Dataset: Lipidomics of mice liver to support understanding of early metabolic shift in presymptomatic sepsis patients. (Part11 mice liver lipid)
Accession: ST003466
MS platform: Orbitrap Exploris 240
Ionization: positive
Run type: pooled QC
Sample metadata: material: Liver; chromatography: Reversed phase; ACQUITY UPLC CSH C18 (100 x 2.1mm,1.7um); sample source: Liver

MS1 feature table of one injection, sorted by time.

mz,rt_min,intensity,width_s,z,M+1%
506.361,1.30,8.9e5,5,1,27
572.371,1.30,5.0e5,4,1,30
644.494,1.32,7.5e5,4,1,39
298.347,1.32,2.5e5,4,1,18
462.298,1.33,6.6e5,4,1,31
468.345,1.33,4.9e5,4,1,42
580.361,1.33,3.4e5,5,1,36
518.322,1.34,1.9e6,3,1,21
634.291,1.34,1.5e6,3,1,31
600.468,1.34,1.3e6,3,1,28
317.247,1.34,5.5e5,4,1,26
606.295,1.34,4.0e5,3,-,-
534.296,1.34,3.2e5,3,-,-
302.305,1.34,3.0e5,3,-,-
357.240,1.34,2.5e5,5,1,25
478.328,1.34,2.5e5,3,-,-
380.316,1.34,2.2e5,3,-,-
285.221,1.34,2.2e5,4,-,-
580.292,1.36,6.5e5,4,1,34
570.458,1.36,2.6e5,13,1,27
650.265,1.36,1.8e5,3,-,-
556.442,1.37,1.3e6,4,1,30
286.310,1.37,5.1e5,3,-,-
356.352,1.37,2.9e5,4,-,-
251.047,1.38,5.8e5,3,-,-
449.079,1.38,2.8e5,3,-,-
494.136,1.39,2.4e5,3,-,-
402.358,1.39,2.2e5,5,-,-
372.290,1.39,2.1e5,3,-,-
436.261,1.39,1.8e5,3,-,-
512.416,1.40,2.0e6,3,1,29
270.316,1.40,7.5e5,3,-,-
526.431,1.40,2.3e5,23,-,-
594.377,1.40,2.0e5,8,-,-
528.392,1.41,5.4e5,3,-,-
552.196,1.41,3.6e5,5,1,44
476.275,1.41,1.9e5,4,-,-
551.381,1.41,1.7e5,4,-,-
225.043,1.42,1.8e6,3,-,-
225.060,1.42,1.7e6,3,-,-
300.061,1.42,1.6e6,3,-,-
467.125,1.42,1.5e6,3,1,15
342.337,1.42,1.3e6,3,1,16
494.173,1.42,1.0e6,4,1,44
429.089,1.42,9.7e5,3,1,43
301.058,1.42,9.0e5,4,1,21
203.086,1.42,7.5e5,3,-,-
548.371,1.42,6.7e5,3,1,20
248.059,1.42,6.6e5,3,-,-
227.022,1.42,6.6e5,3,-,-
207.033,1.42,5.1e5,3,-,-
226.042,1.42,5.1e5,3,-,-
375.096,1.42,4.2e5,4,-,-
438.379,1.42,3.1e5,24,-,-
505.082,1.42,2.4e5,4,-,-
444.369,1.42,2.2e5,5,-,-
283.030,1.42,2.1e5,3,-,-
614.484,1.42,2.1e5,14,-,-
227.451,1.42,2.1e5,4,-,-
241.074,1.42,2.0e5,3,-,-
256.300,1.43,1.6e6,3,1,16
548.301,1.43,8.3e5,4,1,42
576.332,1.43,7.3e5,3,1,36
560.386,1.43,4.3e5,3,1,34
590.347,1.43,3.0e5,3,-,-
462.146,1.43,2.2e5,3,-,-
389.397,1.43,2.0e5,36,-,-
242.121,1.43,1.9e5,72,-,-
636.424,1.45,2.3e5,5,-,-
583.324,1.45,1.8e5,3,-,-
424.363,1.47,1.7e6,3,1,25
348.290,1.47,3.8e5,3,1,31
407.337,1.47,3.1e5,3,1,24
526.314,1.48,1.0e6,4,1,24
487.352,1.48,4.4e5,4,1,31
502.291,1.49,2.7e5,3,1,29
452.374,1.49,2.0e5,5,1,41
564.261,1.49,1.8e5,4,-,-
368.352,1.50,1.7e6,3,1,23
363.311,1.51,1.1e6,3,1,23
480.344,1.51,9.3e5,4,1,25
380.337,1.51,8.7e5,3,1,23
324.290,1.51,6.3e5,3,1,23
408.368,1.51,2.2e5,4,1,22
436.400,1.51,2.1e5,3,1,26
387.205,1.51,1.8e5,3,1,21
523.098,1.52,4.5e5,4,1,48
548.371,1.52,3.8e5,5,-,-
540.124,1.52,3.6e5,3,1,47
344.352,1.52,2.8e5,3,1,26
319.284,1.55,9.8e5,4,1,20
412.379,1.55,3.7e5,3,1,26
336.311,1.55,2.8e5,4,1,25
364.342,1.55,1.9e5,3,1,19
710.395,1.57,1.9e6,3,1,40
637.305,1.57,1.1e6,3,1,40
696.379,1.57,5.6e5,3,1,38
355.070,1.57,4.5e5,4,1,24
680.348,1.57,2.6e5,3,1,49
659.287,1.57,2.2e5,3,1,39
682.363,1.58,2.0e6,3,1,37
504.342,1.58,5.5e5,4,1,19
566.382,1.58,3.1e5,6,1,41
566.313,1.58,2.6e5,4,1,29
506.361,1.60,1.0e6,4,1,27
510.356,1.60,8.8e5,4,1,30
275.258,1.60,1.9e5,3,-,-
438.298,1.61,1.7e6,4,1,25
219.174,1.68,2.9e5,9,-,-
346.277,1.69,3.5e5,3,1,21
464.314,1.70,1.3e6,4,1,24
505.087,1.71,1.8e5,3,1,44
650.439,1.73,1.9e5,7,1,46
526.387,1.76,1.1e6,5,1,27
482.325,1.79,2.8e5,4,1,31
382.368,1.81,1.8e6,3,1,28
300.290,1.83,3.5e5,4,1,19
428.374,1.86,1.5e6,5,1,26
672.526,1.86,2.0e5,4,1,43
523.097,1.87,3.4e5,4,1,52
369.384,1.90,3.1e5,4,1,25
628.499,1.90,2.7e5,4,1,41
634.328,1.90,2.1e5,3,-,-
546.353,1.91,1.0e6,4,1,30
427.303,1.91,7.1e5,3,1,17
608.323,1.91,6.1e5,4,1,25
662.322,1.91,4.8e5,4,1,37
387.311,1.91,3.5e5,3,-,-
450.379,1.91,2.8e5,3,1,27
562.327,1.91,2.0e5,4,-,-
454.389,1.92,7.2e5,4,1,28
314.342,1.94,6.0e5,4,1,22
584.473,1.94,3.4e5,4,1,33
326.305,1.94,2.7e5,5,-,-
550.387,1.99,1.1e6,4,1,29
445.120,2.00,1.9e6,4,1,31
297.082,2.00,1.7e6,4,1,16
568.191,2.00,1.6e6,3,-,-
315.093,2.00,1.3e6,4,1,28
569.193,2.00,1.1e6,3,1,58
581.189,2.00,6.8e5,4,-,-
227.022,2.00,4.4e5,4,-,-
626.215,2.00,3.8e5,5,-,-
464.314,2.00,3.8e5,5,-,-
300.062,2.00,3.4e5,4,-,-
468.389,2.00,3.3e5,5,-,-
627.215,2.00,3.1e5,6,-,-
375.095,2.01,1.5e6,4,-,-
225.043,2.01,1.1e6,4,-,-
504.306,2.01,1.1e6,3,-,-
203.086,2.01,1.1e6,3,-,-
299.062,2.01,1.0e6,4,-,-
281.053,2.01,8.1e5,4,-,-
540.447,2.01,7.3e5,5,-,-
503.108,2.01,5.6e5,4,1,34
248.059,2.01,4.5e5,5,-,-
225.061,2.01,4.3e5,5,-,-
227.449,2.01,4.0e5,4,-,-
536.165,2.01,3.6e5,6,-,-
267.000,2.01,3.4e5,5,-,-
331.247,2.01,2.7e5,5,-,-
350.254,2.02,2.4e5,8,-,-
518.369,2.03,6.9e5,3,-,-
367.194,2.03,5.6e5,3,-,-
496.421,2.04,5.7e5,3,-,-
574.431,2.04,5.0e5,3,-,-
415.237,2.04,4.0e5,3,-,-
523.324,2.04,2.2e5,3,-,-
270.316,2.06,1.0e6,4,1,22
480.405,2.06,3.6e5,4,1,29
452.395,2.11,3.1e5,5,1,28
743.640,2.14,8.1e5,7,-,-
713.611,2.14,6.9e5,5,-,-
728.622,2.14,6.1e5,6,-,-
741.640,2.14,4.1e5,7,-,-
623.453,2.14,1.9e5,3,2,67
706.507,2.15,4.4e5,5,-,-
236.168,2.15,3.0e5,7,-,-
331.227,2.15,2.8e5,3,-,-
651.539,2.15,2.4e5,3,1,45
482.360,2.15,1.8e5,5,1,28
690.533,2.16,1.8e6,5,-,-
483.226,2.16,1.1e6,5,1,24
713.512,2.16,8.9e5,3,1,42
735.485,2.16,7.8e5,3,1,38
797.476,2.16,7.1e5,5,1,46
499.189,2.16,6.2e5,5,1,21
683.543,2.16,5.4e5,3,1,55
399.259,2.16,4.0e5,5,-,-
515.397,2.16,3.9e5,3,2,57
769.471,2.16,3.6e5,3,1,43
875.472,2.16,3.2e5,3,1,52
369.240,2.16,3.0e5,5,1,26
762.504,2.16,3.0e5,3,1,39
729.536,2.16,3.0e5,3,1,69
815.477,2.16,2.8e5,4,1,37
545.195,2.16,2.7e5,5,-,-
819.458,2.16,2.6e5,5,1,55
712.515,2.16,2.3e5,3,-,-
669.548,2.16,2.2e5,3,1,43
